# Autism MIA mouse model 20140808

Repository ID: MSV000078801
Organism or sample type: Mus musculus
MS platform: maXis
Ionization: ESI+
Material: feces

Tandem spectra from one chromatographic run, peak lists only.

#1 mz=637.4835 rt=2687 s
M/Z|RelativeIntensity
194.1508|194
212.1139|194
220.0759|194
259.1873|198
322.7246|215
376.2398|198
394.2501|223
406.2276|194
483.2502|223
516.6532|194
599.4159|210
633.5015|277
634.4195|475
634.5201|289
635.3077|215
635.4444|483
635.5377|289
637.4854|999

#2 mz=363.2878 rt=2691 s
M/Z|RelativeIntensity
98.1376|58
103.9129|77
108.0456|71
167.0368|48
172.1091|72
182.9249|82
186.9621|81
202.0198|52
215.1304|48
282.0031|45
290.1215|48
300.8054|67
305.0484|45
325.6565|72
341.3131|45
360.3355|46
361.3100|29
363.2864|999

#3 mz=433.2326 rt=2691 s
M/Z|RelativeIntensity
58.9473|137
90.9675|134
150.1087|140
152.1400|146
177.1038|134
203.1216|134
216.1307|217
224.1414|166
227.0743|146
242.1454|134
294.9405|140
329.0202|178
367.2836|149
375.1889|134
400.2300|161
416.2109|166
431.3115|351
433.2338|999

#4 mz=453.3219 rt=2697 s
M/Z|RelativeIntensity
124.9366|753
142.9503|428
159.1049|333
175.1485|325
198.0713|380
239.1564|436
262.1148|341
265.1270|420
276.1767|428
291.9057|293
371.1311|380
413.2686|317
435.2923|309
437.0780|476
437.2022|793
450.3215|380
451.3551|412
453.3222|999

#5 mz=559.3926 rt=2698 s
M/Z|RelativeIntensity
254.2057|247
270.9750|247
315.1938|210
337.2747|210
379.8289|279
422.2914|231
473.4237|215
476.2271|215
492.3251|274
518.3577|242
544.5145|220
545.4972|252
547.7997|215
555.8292|210
556.4950|210
557.3946|215
557.4015|247
559.3926|999

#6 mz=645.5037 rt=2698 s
M/Z|RelativeIntensity
147.1181|192
204.0806|177
226.9465|195
227.0886|174
333.2734|195
337.2265|297
347.2466|286
350.2440|206
361.2281|195
410.0252|177
509.4590|210
628.5975|203
629.6093|214
642.4933|358
643.3774|221
643.4803|221
643.5394|500
645.5080|999

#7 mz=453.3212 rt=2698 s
M/Z|RelativeIntensity
121.1028|243
125.0914|187
142.9526|243
155.0114|195
187.0432|161
279.1268|165
298.2396|169
306.1343|174
352.2974|204
385.1723|230
385.2620|182
407.3280|152
413.2575|230
437.1955|343
438.0865|182
439.2169|217
451.2734|195
453.3237|999

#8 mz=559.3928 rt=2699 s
M/Z|RelativeIntensity
80.0763|401
109.0529|337
154.9718|261
174.0971|490
178.1196|261
205.1073|267
232.1371|286
309.1288|325
338.2578|255
378.2069|331
397.3886|325
421.2787|344
421.6583|293
455.1976|255
544.5109|267
555.8760|318
557.3895|706
559.3867|999

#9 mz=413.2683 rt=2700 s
M/Z|RelativeIntensity
73.0287|421
107.0871|394
110.1083|421
130.0659|394
145.1040|421
159.1181|421
163.0678|386
165.1617|403
177.1629|543
178.1727|386
186.1862|438
201.1681|438
217.2041|798
247.1913|535
261.2185|456
351.3091|386
411.3178|999
413.2709|727

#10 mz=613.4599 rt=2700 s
M/Z|RelativeIntensity
105.0760|470
125.9446|539
166.0880|549
321.1310|519
324.2171|470
327.2296|819
328.2198|979
335.2255|450
347.2584|549
348.2707|529
437.9741|619
545.1920|470
602.4453|549
610.4655|519
610.7332|529
611.2977|979
611.4674|819
613.4536|999

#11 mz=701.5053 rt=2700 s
M/Z|RelativeIntensity
123.0449|162
167.1403|150
184.0734|999
185.0781|138
227.1982|141
241.1511|141
279.2796|138
313.2974|150
325.2096|138
466.3204|156
561.5065|153
636.3627|147
640.4473|165
697.6324|147
698.1367|181
699.0091|150
699.4455|196
699.5769|150

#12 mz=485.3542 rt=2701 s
M/Z|RelativeIntensity
133.0990|527
162.0481|400
177.1120|527
210.1147|480
220.0730|440
309.1360|455
325.8615|415
400.0077|384
447.3087|583
465.3265|663
468.3263|440
482.2966|487
482.3533|679
482.4275|367
482.8046|440
483.2853|423
483.3454|551
483.3875|999
